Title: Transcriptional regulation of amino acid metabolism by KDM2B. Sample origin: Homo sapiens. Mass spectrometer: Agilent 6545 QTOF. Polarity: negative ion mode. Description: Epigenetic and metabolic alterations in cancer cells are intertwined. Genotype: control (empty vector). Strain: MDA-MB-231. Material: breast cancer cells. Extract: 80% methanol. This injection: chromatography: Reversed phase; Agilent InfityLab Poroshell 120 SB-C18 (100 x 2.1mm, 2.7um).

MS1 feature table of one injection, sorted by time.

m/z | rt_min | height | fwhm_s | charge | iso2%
345.1327 | 6.41 | 4.0e4 | 3 | - | -
221.8510 | 6.42 | 6.1e4 | 5 | - | -
346.1290 | 6.42 | 5.7e4 | 4 | 1 | -
179.0169 | 6.42 | 3.7e4 | 8 | - | -
189.0182 | 6.45 | 5.6e4 | 71 | - | -
699.3219 | 6.50 | 8.3e4 | 5 | 2 | -
131.0337 | 6.52 | 6.7e4 | 15 | - | -
243.0875 | 6.52 | 6.6e4 | 29 | - | -
390.1681 | 6.52 | 2.3e5 | 4 | 1 | 3
500.3091 | 6.52 | 2.3e5 | 4 | 1 | 4
784.1508 | 6.54 | 3.0e5 | 9 | 1 | 9
302.1514 | 6.54 | 2.0e5 | 4 | - | -
295.1120 | 6.55 | 8.6e4 | 4 | 1 | -
362.1727 | 6.55 | 3.9e4 | 4 | - | -
203.0339 | 6.58 | 8.6e4 | 107 | - | -
599.3518 | 6.58 | 4.1e4 | 4 | 1 | -
630.7863 | 6.59 | 1.0e5 | 4 | 2 | -
101.0230 | 6.61 | 1.4e5 | 306 | - | -
356.0921 | 6.62 | 9.8e4 | 4 | 1 | -
331.1401 | 6.64 | 5.4e4 | 49 | 1 | -
358.1984 | 6.65 | 6.0e4 | 4 | - | -
432.0974 | 6.65 | 5.1e4 | 4 | 1 | -
254.0670 | 6.65 | 4.2e4 | 32 | - | -
428.2512 | 6.68 | 3.9e4 | 4 | 1 | -
228.0433 | 6.69 | 5.7e4 | 4 | - | -
706.2182 | 6.69 | 5.4e4 | 4 | 1 | 15
569.2939 | 6.69 | 4.9e4 | 5 | 1 | -
290.1249 | 6.70 | 5.4e4 | 4 | - | -
812.3233 | 6.72 | 8.6e4 | 4 | 1 | 12
550.2535 | 6.72 | 4.0e4 | 5 | 1 | -
316.1873 | 6.72 | 1.1e5 | 4 | - | -
332.1255 | 6.72 | 3.9e4 | 3 | - | -
163.0388 | 6.73 | 2.5e5 | 10 | - | -
187.0061 | 6.74 | 3.6e5 | 5 | - | -
396.1870 | 6.74 | 4.5e4 | 4 | 1 | -
279.1479 | 6.74 | 4.2e4 | 4 | - | -
189.0182 | 6.76 | 6.0e4 | 60 | - | -
680.3172 | 6.76 | 5.5e4 | 4 | 2 | -
192.9283 | 6.77 | 4.3e4 | 20 | - | -
131.0337 | 6.82 | 7.0e4 | 6 | - | -
363.1123 | 6.82 | 4.6e4 | 4 | 1 | 34
687.3270 | 6.82 | 4.3e4 | 4 | 2 | -
248.0244 | 6.83 | 8.0e4 | 9 | - | -
154.0134 | 6.84 | 4.6e4 | 5 | - | -
235.0222 | 6.86 | 6.9e4 | 112 | - | -
243.0874 | 6.86 | 6.5e4 | 16 | 1 | -
607.2605 | 6.88 | 8.8e4 | 5 | 1 | 10
270.0259 | 6.90 | 9.0e4 | 6 | - | -
234.0255 | 6.91 | 8.8e4 | 243 | - | -
453.1447 | 6.91 | 7.1e4 | 4 | 1 | -
160.8411 | 6.92 | 3.1e5 | 158 | - | -
188.0217 | 6.92 | 4.4e4 | 182 | - | -
130.9913 | 6.93 | 6.7e4 | 5 | - | -
487.1958 | 6.95 | 6.2e4 | 4 | 1 | -
215.0922 | 6.96 | 3.1e5 | 45 | - | -
472.2416 | 6.96 | 1.2e5 | 5 | 1 | -
342.1673 | 6.96 | 4.8e4 | 7 | - | -
241.1188 | 6.97 | 2.5e5 | 5 | 1 | -
759.3903 | 6.98 | 5.7e4 | 4 | 1 | -
192.9283 | 7.01 | 4.2e4 | 25 | - | -
185.0268 | 7.03 | 2.4e5 | 10 | 1 | -
229.1077 | 7.03 | 1.1e5 | 38 | 1 | -
179.0340 | 7.03 | 3.8e4 | 4 | - | -
385.2462 | 7.04 | 6.4e4 | 4 | 1 | -
300.1933 | 7.05 | 1.6e5 | 4 | - | -
505.1982 | 7.05 | 1.5e5 | 5 | 1 | 2
158.0810 | 7.05 | 1.3e5 | 5 | - | -
257.1031 | 7.05 | 6.4e4 | 98 | 1 | -
168.8351 | 7.06 | 4.2e4 | 123 | - | -
362.1761 | 7.08 | 1.9e5 | 4 | 1 | 5
599.3520 | 7.08 | 1.8e5 | 4 | 1 | 6
419.1609 | 7.08 | 6.5e4 | 4 | 1 | -
145.0495 | 7.10 | 1.2e5 | 5 | - | -
764.8398 | 7.13 | 1.4e5 | 4 | 2 | -
295.1120 | 7.14 | 6.7e4 | 3 | 1 | -
279.1480 | 7.15 | 1.5e5 | 4 | 1 | 30
455.2519 | 7.15 | 1.1e5 | 5 | 1 | 3
311.1593 | 7.15 | 4.0e4 | 3 | - | -
719.3443 | 7.19 | 4.0e4 | 4 | 2 | -
463.2209 | 7.21 | 4.3e4 | 4 | 1 | -
238.0716 | 7.22 | 3.8e5 | 24 | 1 | -
659.2556 | 7.22 | 4.4e4 | 4 | 1 | -
585.2196 | 7.25 | 1.2e5 | 4 | 1 | 6
158.0111 | 7.25 | 5.5e4 | 10 | - | -
440.2140 | 7.25 | 4.2e4 | 4 | 1 | -
120.0442 | 7.25 | 4.2e4 | 23 | - | -
252.0880 | 7.26 | 2.7e5 | 4 | 1 | -
164.9263 | 7.27 | 1.1e5 | 38 | - | -
321.1088 | 7.27 | 5.2e4 | 3 | 1 | -
203.0203 | 7.28 | 8.7e4 | 23 | - | -
243.0874 | 7.28 | 4.8e4 | 33 | - | -
245.0814 | 7.29 | 1.2e5 | 2 | - | -
244.0855 | 7.29 | 8.6e4 | 5 | - | -
166.9232 | 7.30 | 3.8e4 | 346 | - | -
399.2735 | 7.31 | 4.9e4 | 5 | 1 | -
135.0440 | 7.31 | 5.5e4 | 4 | - | -
158.0811 | 7.32 | 1.5e5 | 5 | - | -
277.1558 | 7.32 | 4.6e4 | 4 | - | -
344.1829 | 7.33 | 4.3e4 | 5 | - | -
239.0590 | 7.34 | 1.4e5 | 5 | 1 | -
317.1239 | 7.34 | 9.6e4 | 23 | 1 | -
323.0703 | 7.34 | 6.1e4 | 4 | 1 | -
300.1933 | 7.34 | 4.7e4 | 4 | - | -
316.1874 | 7.42 | 7.8e4 | 4 | - | -
170.8321 | 7.43 | 6.1e4 | 123 | - | -
239.0923 | 7.43 | 4.4e4 | 19 | 1 | -
247.0460 | 7.43 | 3.9e4 | 103 | - | -
203.0339 | 7.45 | 8.6e4 | 6 | - | -
287.1136 | 7.46 | 6.9e4 | 38 | - | -
581.7371 | 7.47 | 8.0e4 | 4 | 2 | -
358.1984 | 7.49 | 1.1e5 | 4 | - | -
375.1656 | 7.49 | 8.2e4 | 12 | - | -
546.2193 | 7.49 | 5.2e4 | 4 | 2 | -
244.0854 | 7.49 | 5.1e4 | 5 | - | -
248.0244 | 7.51 | 9.2e4 | 32 | - | -
421.1373 | 7.51 | 4.9e4 | 4 | 1 | -
172.0970 | 7.52 | 6.6e4 | 5 | - | -
435.2257 | 7.54 | 1.2e5 | 3 | 1 | -
170.9862 | 7.54 | 3.9e4 | 42 | - | -
277.1558 | 7.55 | 2.0e5 | 4 | 1 | -
273.0982 | 7.55 | 1.9e5 | 15 | - | -
254.0219 | 7.55 | 1.7e5 | 4 | - | -
202.0375 | 7.55 | 7.5e4 | 128 | - | -
257.1032 | 7.56 | 4.7e4 | 3 | - | -
394.1989 | 7.61 | 6.6e4 | 4 | 1 | -
187.0604 | 7.61 | 6.4e4 | 7 | - | -
334.1772 | 7.61 | 1.1e5 | 4 | 1 | -
159.0069 | 7.63 | 8.8e4 | 4 | - | -
780.8515 | 7.63 | 7.6e4 | 4 | 2 | -
285.0006 | 7.63 | 6.7e4 | 165 | - | -
102.9553 | 7.64 | 9.4e4 | 172 | - | -
231.0499 | 7.64 | 6.3e4 | 43 | - | -
644.3528 | 7.64 | 4.2e4 | 5 | 1 | -
301.1291 | 7.64 | 4.1e4 | 146 | - | -
334.9972 | 7.66 | 3.7e4 | 58 | - | -
588.2899 | 7.67 | 9.8e4 | 4 | 1 | 41
351.1020 | 7.67 | 4.7e4 | 4 | 1 | -
257.0057 | 7.67 | 4.6e4 | 8 | - | -
481.2131 | 7.68 | 1.7e5 | 4 | 1 | -
289.0118 | 7.68 | 4.9e4 | 16 | - | -
159.0654 | 7.70 | 1.3e5 | 3 | - | -
192.0657 | 7.71 | 8.1e4 | 5 | - | -
231.0872 | 7.71 | 7.4e4 | 5 | - | -
127.0751 | 7.71 | 4.6e4 | 5 | - | -
206.0324 | 7.72 | 4.1e4 | 154 | - | -
586.2516 | 7.72 | 1.2e5 | 5 | 2 | -
207.0289 | 7.72 | 5.8e4 | 139 | - | -
171.0652 | 7.72 | 4.1e4 | 8 | - | -
248.0417 | 7.74 | 9.0e4 | 16 | - | -
373.2088 | 7.75 | 2.1e5 | 4 | 1 | -
188.9971 | 7.75 | 4.9e4 | 13 | - | -
257.1028 | 7.75 | 4.4e4 | 6 | - | -
364.1883 | 7.77 | 7.2e4 | 4 | 1 | -
522.2387 | 7.77 | 1.5e5 | 4 | 1 | -
874.8848 | 7.77 | 1.3e5 | 4 | 2 | -
355.0730 | 7.77 | 1.1e5 | 4 | - | -
207.0116 | 7.77 | 9.2e4 | 4 | - | -
598.3581 | 7.77 | 3.8e4 | 4 | 1 | -
369.0686 | 7.79 | 2.9e5 | 4 | 1 | 33
667.1900 | 7.79 | 4.2e4 | 4 | 1 | -
379.0971 | 7.79 | 3.7e4 | 4 | 1 | -
433.0171 | 7.79 | 3.7e4 | 4 | 1 | 20
172.0970 | 7.80 | 1.5e5 | 4 | - | -
950.5402 | 7.80 | 8.2e4 | 5 | 2 | -
275.0576 | 7.80 | 7.6e4 | 66 | - | -
558.2334 | 7.80 | 6.1e4 | 4 | 1 | -
973.5415 | 7.80 | 4.5e4 | 6 | 2 | -
277.0498 | 7.82 | 7.4e4 | 67 | - | -
273.0982 | 7.83 | 1.6e5 | 3 | - | -
454.2676 | 7.83 | 3.8e4 | 4 | - | -
441.2277 | 7.84 | 3.2e5 | 5 | 1 | 34
451.2568 | 7.84 | 9.5e4 | 4 | 1 | -
473.2384 | 7.84 | 6.6e4 | 3 | 1 | -
127.0000 | 7.84 | 3.8e4 | 51 | - | -
371.2302 | 7.85 | 6.5e4 | 4 | 1 | -
329.1606 | 7.85 | 5.1e4 | 8 | 1 | -
275.1040 | 7.86 | 3.3e5 | 4 | - | -
278.0695 | 7.86 | 3.1e5 | 3 | - | -
147.0441 | 7.86 | 2.1e5 | 5 | 1 | -
323.0729 | 7.86 | 1.0e5 | 5 | 1 | -
209.0036 | 7.86 | 9.2e4 | 187 | - | -
293.0815 | 7.86 | 5.8e4 | 3 | - | -
571.3130 | 7.86 | 3.9e4 | 3 | 1 | -
119.0487 | 7.87 | 1.1e5 | 4 | 1 | -
322.0769 | 7.87 | 8.7e4 | 5 | - | -
226.9942 | 7.89 | 1.3e5 | 222 | - | -
202.0375 | 7.89 | 6.3e4 | 32 | - | -
328.2245 | 7.89 | 5.0e4 | 4 | - | -
488.2274 | 7.89 | 4.5e4 | 6 | 1 | -
962.9107 | 7.90 | 8.6e4 | 3 | 2 | -
345.1433 | 7.91 | 5.1e4 | 3 | - | -
313.1330 | 7.92 | 1.3e5 | 5 | - | -
207.0291 | 7.92 | 5.3e4 | 35 | - | -
293.0450 | 7.93 | 3.9e4 | 8 | - | -
170.8320 | 7.95 | 5.4e4 | 13 | - | -
801.3787 | 7.95 | 3.9e4 | 4 | 2 | -
229.1077 | 7.96 | 9.0e4 | 20 | - | -
163.0411 | 7.96 | 4.3e4 | 9 | - | -
911.4867 | 7.99 | 4.9e4 | 4 | 1 | -
186.1127 | 8.01 | 2.4e5 | 5 | - | -
333.1194 | 8.01 | 6.6e4 | 6 | 1 | -
392.1659 | 8.02 | 3.6e5 | 4 | 1 | 5
542.7356 | 8.02 | 5.6e4 | 5 | 2 | -
295.0758 | 8.02 | 5.0e4 | 4 | 1 | -
513.2825 | 8.05 | 3.9e4 | 5 | 1 | -
380.1654 | 8.06 | 6.4e4 | 4 | 1 | -
403.5561 | 8.06 | 6.4e4 | 70 | - | -
686.2815 | 8.07 | 2.7e5 | 4 | 1 | 8
195.8100 | 8.07 | 1.2e5 | 43 | - | -
846.3737 | 8.07 | 1.1e5 | 4 | 2 | -
229.8817 | 8.07 | 5.6e4 | 56 | - | -
366.1489 | 8.07 | 3.7e4 | 4 | 1 | -
191.9318 | 8.10 | 5.6e4 | 53 | - | -
138.9056 | 8.10 | 4.5e4 | 48 | - | -
197.8072 | 8.11 | 1.4e5 | 43 | 1 | 48
158.8458 | 8.11 | 4.4e4 | 71 | - | -
172.8668 | 8.11 | 3.9e4 | 49 | - | -
136.9085 | 8.12 | 1.3e5 | 60 | - | -
126.8797 | 8.12 | 4.4e4 | 47 | - | -
182.8957 | 8.13 | 9.7e4 | 37 | - | -
236.0928 | 8.14 | 3.0e5 | 4 | - | -
206.0816 | 8.14 | 7.2e4 | 3 | - | -
164.8349 | 8.15 | 1.8e5 | 85 | 1 | -
597.3318 | 8.15 | 8.7e4 | 4 | 2 | -
223.8483 | 8.15 | 6.0e4 | 22 | - | -
211.8734 | 8.15 | 4.4e4 | 48 | - | -
247.1183 | 8.18 | 1.6e5 | 10 | - | -
170.8697 | 8.18 | 6.0e4 | 41 | - | -
479.1970 | 8.18 | 4.8e4 | 4 | 1 | -
473.2262 | 8.19 | 2.0e5 | 4 | 1 | 5
179.0341 | 8.19 | 7.7e4 | 14 | - | -
805.8347 | 8.19 | 5.2e4 | 4 | 2 | -
340.2245 | 8.19 | 4.1e4 | 4 | 1 | -
527.2150 | 8.21 | 1.6e5 | 4 | 1 | 5
449.2405 | 8.23 | 2.5e5 | 5 | 1 | 3
346.1810 | 8.26 | 5.6e4 | 4 | - | -
521.2111 | 8.27 | 4.6e4 | 4 | 1 | -
236.9986 | 8.27 | 4.1e4 | 11 | - | -
199.0969 | 8.28 | 1.2e5 | 18 | 1 | -
311.1399 | 8.29 | 1.8e5 | 4 | 1 | -
188.9322 | 8.29 | 1.1e5 | 73 | - | -
223.0191 | 8.29 | 1.1e5 | 86 | - | -
164.0344 | 8.29 | 6.7e4 | 5 | - | -
362.2088 | 8.30 | 1.4e5 | 4 | 1 | -
316.1668 | 8.30 | 3.8e4 | 4 | - | -
102.9474 | 8.31 | 1.5e5 | 43 | - | -
196.0247 | 8.31 | 5.5e4 | 5 | - | -
321.0567 | 8.31 | 3.7e4 | 13 | - | -
180.8987 | 8.32 | 2.8e5 | 60 | - | -
187.0605 | 8.32 | 4.4e4 | 3 | - | -
189.9307 | 8.33 | 6.9e4 | 59 | - | -
635.3054 | 8.33 | 3.8e4 | 4 | 1 | -
144.0444 | 8.34 | 1.4e5 | 4 | - | -
174.0231 | 8.34 | 9.2e4 | 99 | - | -
132.8665 | 8.35 | 3.9e4 | 104 | - | -
131.0123 | 8.36 | 7.9e4 | 7 | - | -
223.0245 | 8.36 | 2.2e5 | 4 | 1 | -
165.0179 | 8.37 | 1.1e5 | 4 | - | -
130.9913 | 8.40 | 8.1e4 | 3 | - | -
203.0203 | 8.41 | 1.1e5 | 66 | - | -
682.7733 | 8.42 | 2.5e5 | 4 | 2 | -
235.0224 | 8.42 | 4.5e4 | 9 | - | -
192.9283 | 8.43 | 1.2e5 | 37 | - | -
273.1345 | 8.43 | 8.2e4 | 27 | - | -
909.9369 | 8.43 | 3.9e4 | 4 | 2 | -
257.1032 | 8.45 | 1.2e5 | 12 | 1 | -
210.9990 | 8.45 | 7.5e4 | 216 | - | -
780.8895 | 8.45 | 5.6e4 | 4 | 2 | -
342.2395 | 8.45 | 4.5e4 | 4 | 1 | -
206.0325 | 8.45 | 3.7e4 | 109 | - | -
630.1369 | 8.47 | 6.1e4 | 4 | 1 | 11
458.1073 | 8.49 | 8.2e4 | 5 | 1 | 10
776.8137 | 8.50 | 5.5e4 | 4 | 2 | -
321.0184 | 8.51 | 4.2e4 | 11 | - | -
257.0056 | 8.56 | 6.3e4 | 9 | - | -
302.9914 | 8.57 | 3.8e4 | 9 | - | -
330.2033 | 8.58 | 3.8e4 | 4 | - | -
469.2673 | 8.61 | 2.0e5 | 4 | 1 | 4
573.1170 | 8.61 | 7.4e4 | 4 | 1 | 14
359.1713 | 8.62 | 4.9e4 | 11 | 1 | -
392.1825 | 8.63 | 6.6e4 | 4 | - | -
157.0861 | 8.63 | 5.8e4 | 6 | - | -
527.2520 | 8.63 | 5.0e4 | 4 | 1 | -
792.8767 | 8.64 | 6.9e4 | 4 | 2 | -
201.0219 | 8.65 | 5.3e4 | 4 | - | -
182.9874 | 8.66 | 6.1e4 | 158 | - | -
358.1983 | 8.67 | 4.4e4 | 5 | - | -
127.0751 | 8.68 | 2.3e5 | 5 | - | -
348.1934 | 8.68 | 2.0e5 | 4 | 1 | -
355.0650 | 8.68 | 1.9e5 | 5 | 1 | -
347.1346 | 8.68 | 1.3e5 | 5 | - | -
235.0224 | 8.68 | 4.5e4 | 6 | - | -
342.2394 | 8.72 | 2.0e5 | 4 | 1 | -
223.0191 | 8.72 | 1.2e5 | 125 | - | -
333.0182 | 8.72 | 6.2e4 | 40 | - | -
759.1817 | 8.73 | 3.2e5 | 5 | 1 | 16
314.2090 | 8.73 | 7.7e4 | 4 | - | -
231.0499 | 8.73 | 7.4e4 | 11 | - | -
379.0867 | 8.73 | 1.8e5 | 5 | 2 | -
221.9465 | 8.73 | 9.6e4 | 177 | - | -
407.2070 | 8.73 | 6.2e4 | 5 | 1 | 25
202.0375 | 8.74 | 6.3e4 | 116 | - | -
267.0513 | 8.75 | 1.7e5 | 4 | 1 | -
1001.5020 | 8.75 | 3.8e4 | 4 | 2 | -
497.2401 | 8.76 | 6.5e4 | 4 | 1 | -
257.1031 | 8.78 | 1.2e5 | 13 | 1 | -
168.0291 | 8.78 | 7.6e4 | 4 | - | -
197.0813 | 8.78 | 3.8e4 | 8 | - | -
347.1346 | 8.79 | 2.2e5 | 4 | 1 | 3
330.2033 | 8.79 | 5.2e4 | 4 | - | -
986.9665 | 8.79 | 3.6e4 | 5 | 2 | -
280.9527 | 8.80 | 4.1e4 | 3 | - | -
303.0074 | 8.80 | 3.7e4 | 10 | - | -
333.0920 | 8.82 | 3.6e5 | 5 | 1 | -
244.9849 | 8.83 | 1.7e5 | 134 | - | -
224.9180 | 8.83 | 1.5e5 | 44 | - | -
372.2140 | 8.84 | 5.3e4 | 4 | - | -
130.9913 | 8.85 | 8.9e4 | 3 | - | -
674.3532 | 8.85 | 3.9e4 | 4 | 1 | -
364.1882 | 8.87 | 2.0e5 | 4 | 1 | -
566.3101 | 8.90 | 7.7e4 | 5 | 1 | 7
458.1072 | 8.93 | 1.3e5 | 5 | 1 | 9
721.2971 | 8.93 | 6.4e4 | 5 | 1 | 13
166.0135 | 8.93 | 4.1e4 | 6 | - | -
222.0768 | 8.96 | 3.9e4 | 8 | - | -
374.2126 | 8.96 | 2.2e5 | 4 | 1 | 6
229.1077 | 8.96 | 1.3e5 | 7 | - | -
303.0274 | 8.96 | 4.0e4 | 5 | - | -
173.0809 | 8.99 | 9.0e4 | 10 | - | -
231.0054 | 8.99 | 7.5e4 | 13 | - | -
256.1552 | 8.99 | 6.0e4 | 4 | - | -
662.3327 | 9.00 | 4.8e4 | 5 | 2 | -
642.7847 | 9.01 | 2.7e5 | 4 | 2 | -
137.0232 | 9.02 | 2.0e5 | 6 | - | -
479.1969 | 9.02 | 6.2e4 | 4 | 1 | -
549.2419 | 9.02 | 4.5e4 | 5 | 2 | -
231.0499 | 9.05 | 7.6e4 | 3 | - | -
142.9895 | 9.05 | 4.3e4 | 4 | - | -
630.1370 | 9.06 | 1.2e5 | 4 | 1 | 13
257.0057 | 9.06 | 5.4e4 | 68 | - | -
173.0447 | 9.08 | 8.4e4 | 4 | - | -
379.0971 | 9.08 | 7.6e4 | 5 | 1 | -
534.2929 | 9.08 | 5.6e4 | 4 | 1 | -
315.1446 | 9.09 | 9.8e4 | 9 | 1 | -
697.3440 | 9.09 | 9.7e4 | 4 | 2 | -
712.3127 | 9.11 | 1.8e5 | 5 | 2 | -
573.1169 | 9.11 | 1.7e5 | 4 | 1 | 11
293.0066 | 9.11 | 8.5e4 | 138 | - | -
245.1032 | 9.11 | 6.0e4 | 18 | - | -
526.7216 | 9.11 | 4.2e4 | 4 | 2 | -
336.9936 | 9.12 | 4.3e4 | 36 | - | -
387.0100 | 9.13 | 3.8e4 | 75 | - | -
173.0447 | 9.15 | 8.1e4 | 4 | - | -
560.2337 | 9.16 | 2.3e5 | 4 | 2 | -
342.2395 | 9.16 | 1.9e5 | 4 | 1 | -
176.9971 | 9.17 | 1.4e5 | 200 | - | -
307.0411 | 9.18 | 2.9e5 | 94 | - | -
231.0872 | 9.18 | 1.1e5 | 6 | - | -
478.2433 | 9.18 | 7.3e4 | 5 | 1 | 28
247.0009 | 9.19 | 2.3e5 | 81 | - | -
286.9960 | 9.19 | 9.9e4 | 106 | - | -
1078.0459 | 9.19 | 6.8e4 | 4 | 2 | -
289.1291 | 9.19 | 5.8e4 | 5 | - | -
143.0701 | 9.21 | 3.9e4 | 15 | - | -
513.1557 | 9.23 | 9.3e4 | 5 | 1 | -
564.2833 | 9.23 | 4.5e4 | 3 | 2 | -
192.9885 | 9.23 | 1.2e5 | 107 | - | -
179.0136 | 9.23 | 4.3e4 | 60 | - | -
100.0753 | 9.23 | 4.2e4 | 5 | - | -
281.0455 | 9.25 | 3.7e4 | 6 | - | -
173.0809 | 9.26 | 1.3e5 | 8 | - | -
256.1551 | 9.27 | 5.9e4 | 6 | - | -
1116.0539 | 9.27 | 4.5e4 | 3 | 2 | -
379.5879 | 9.28 | 1.0e5 | 5 | - | -
781.1612 | 9.28 | 3.7e4 | 4 | 1 | -
779.4338 | 9.29 | 8.4e4 | 4 | 1 | 8
601.2989 | 9.29 | 6.1e4 | 4 | 1 | -
269.0054 | 9.30 | 6.5e4 | 169 | - | -
259.1185 | 9.30 | 5.4e4 | 28 | - | -
996.4453 | 9.30 | 4.2e4 | 4 | 1 | 21
351.0085 | 9.31 | 8.1e4 | 31 | - | -
237.0351 | 9.31 | 6.4e4 | 73 | - | -
276.9917 | 9.32 | 3.1e5 | 151 | - | -
334.9973 | 9.32 | 6.8e4 | 99 | - | -
285.0170 | 9.36 | 4.6e4 | 4 | - | -
179.0341 | 9.36 | 4.4e4 | 7 | - | -
142.9895 | 9.36 | 4.1e4 | 7 | - | -
353.0244 | 9.36 | 3.9e4 | 44 | - | -
513.1557 | 9.39 | 1.1e5 | 6 | 1 | -
754.8552 | 9.39 | 7.7e4 | 4 | 2 | -
258.1714 | 9.39 | 6.9e4 | 5 | - | -
375.0999 | 9.39 | 4.4e4 | 4 | 1 | -
228.9898 | 9.40 | 1.5e5 | 102 | - | -
419.0893 | 9.40 | 3.9e4 | 6 | - | -
345.0858 | 9.40 | 3.7e4 | 3 | - | -
479.1612 | 9.42 | 4.9e4 | 4 | 1 | -
400.1641 | 9.42 | 3.9e4 | 4 | - | -
521.2616 | 9.43 | 6.5e4 | 4 | 1 | -
185.0812 | 9.43 | 3.9e4 | 12 | - | -
283.0210 | 9.44 | 5.9e4 | 88 | - | -
